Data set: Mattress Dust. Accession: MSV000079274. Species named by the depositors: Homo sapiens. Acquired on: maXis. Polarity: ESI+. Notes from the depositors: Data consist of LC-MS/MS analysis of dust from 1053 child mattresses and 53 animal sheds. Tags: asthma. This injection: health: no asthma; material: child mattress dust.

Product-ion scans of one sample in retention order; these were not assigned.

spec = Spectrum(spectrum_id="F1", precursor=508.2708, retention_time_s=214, mz=np.array([508.2724]), intensity=np.array([100]))

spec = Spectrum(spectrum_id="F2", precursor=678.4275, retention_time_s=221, mz=np.array([114.0910,220.1535,264.1805,308.2061,352.2321,353.2369,396.2598,440.2868,484.3107,678.4270]), intensity=np.array([6,4,10,13,13,2,10,9,4,100]))

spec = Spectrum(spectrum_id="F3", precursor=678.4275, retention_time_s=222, mz=np.array([114.0899,132.0985,220.1538,264.1789,308.2038,352.2344,396.2601,440.2838,484.3112,678.4283]), intensity=np.array([7,4,9,8,18,12,14,11,6,100]))

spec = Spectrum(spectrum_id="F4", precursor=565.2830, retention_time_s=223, mz=np.array([565.2803]), intensity=np.array([100]))

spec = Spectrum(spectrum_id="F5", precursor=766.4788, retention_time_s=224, mz=np.array([396.2582,422.2800,440.2823,484.3146,528.3434,529.3524,572.3625,573.3676,616.3834,766.4754]), intensity=np.array([8,7,9,13,17,7,10,7,11,100]))

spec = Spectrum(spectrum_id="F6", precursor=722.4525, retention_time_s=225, mz=np.array([114.0906,264.1798,308.2039,352.2324,353.2394,396.2582,397.2635,440.2843,484.3130,722.4528]), intensity=np.array([5,3,7,12,2,11,3,8,3,100]))

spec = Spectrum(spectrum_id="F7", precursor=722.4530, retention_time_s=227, mz=np.array([114.0900,220.1559,264.1774,308.2071,352.2316,396.2561,440.2844,484.3132,528.3442,722.4529]), intensity=np.array([7,3,3,7,13,13,11,6,3,100]))

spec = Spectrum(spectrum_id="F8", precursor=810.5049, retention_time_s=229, mz=np.array([290.1933,334.2224,440.2892,484.3089,528.3385,529.3434,572.3627,616.3885,660.4198,810.5058]), intensity=np.array([5,8,7,12,8,6,18,11,7,100]))

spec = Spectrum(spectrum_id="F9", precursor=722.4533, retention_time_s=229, mz=np.array([114.0881,264.1803,308.2040,352.2311,396.2559,440.2818,722.4534]), intensity=np.array([11,6,8,9,7,8,100]))

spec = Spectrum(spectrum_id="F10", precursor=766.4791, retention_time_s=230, mz=np.array([114.0907,308.2048,352.2300,353.2400,396.2574,397.2626,440.2857,441.2905,484.3114,766.4769]), intensity=np.array([4,4,7,2,11,3,10,3,5,100]))

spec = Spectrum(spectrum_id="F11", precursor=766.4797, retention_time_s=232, mz=np.array([114.0906,220.1539,308.2078,352.2353,396.2565,440.2844,484.3170,528.3364,573.3527,766.4794]), intensity=np.array([8,4,5,10,6,11,11,5,4,100]))

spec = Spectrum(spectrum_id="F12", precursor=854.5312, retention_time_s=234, mz=np.array([334.2311,484.3156,528.3347,572.3604,573.3799,616.3946,660.4215,661.4093,704.4310,854.5334]), intensity=np.array([7,6,13,10,7,9,14,6,7,100]))
